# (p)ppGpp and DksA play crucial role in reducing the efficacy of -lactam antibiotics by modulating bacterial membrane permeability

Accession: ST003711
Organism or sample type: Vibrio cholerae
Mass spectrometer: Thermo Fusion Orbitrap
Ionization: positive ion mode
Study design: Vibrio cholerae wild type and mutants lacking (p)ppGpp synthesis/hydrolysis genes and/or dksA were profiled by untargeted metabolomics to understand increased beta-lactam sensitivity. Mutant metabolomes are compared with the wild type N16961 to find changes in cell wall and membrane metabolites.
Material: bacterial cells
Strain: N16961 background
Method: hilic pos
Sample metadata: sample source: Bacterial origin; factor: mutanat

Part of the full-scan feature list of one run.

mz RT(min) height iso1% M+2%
392.832 6.51 2.1e4 - -
256.899 6.51 2.0e4 - -
264.090 6.51 1.8e4 - -
664.697 6.51 1.6e4 - -
465.051 6.51 1.6e4 - -
246.080 6.51 1.6e4 - -
546.737 6.51 1.2e4 - -
690.818 6.51 1.2e4 - -
530.763 6.51 1.1e4 - -
642.715 6.51 1.0e4 - -
360.978 6.51 9.2e3 - -
194.147 6.51 9.1e3 - -
115.075 6.51 8.4e3 - -
404.915 6.51 8.4e3 - -
706.791 6.51 7.4e3 - -
109.076 6.51 6.3e3 - -
217.017 6.54 5.0e4 - -
215.329 6.54 5.0e4 - -
320.145 6.54 3.6e4 - -
238.152 6.54 3.4e4 - -
199.144 6.54 2.5e4 - -
273.242 6.54 2.1e4 - -
566.721 6.54 2.1e4 - -
198.160 6.54 2.0e4 - -
312.827 6.54 2.0e4 - -
414.814 6.54 1.8e4 - -
680.672 6.54 1.5e4 - -
357.250 6.54 1.5e4 - -
416.915 6.54 1.4e4 - -
228.232 6.54 1.3e4 - -
512.791 6.54 1.2e4 - -
354.285 6.54 1.1e4 - -
230.042 6.54 1.1e4 - -
648.724 6.54 1.1e4 - -
290.171 6.54 1.0e4 - -
432.786 6.54 1.0e4 - -
702.653 6.54 8.7e3 - -
400.942 6.54 8.2e3 - -
215.127 6.56 2.2e4 - -
215.223 6.56 2.2e4 - -
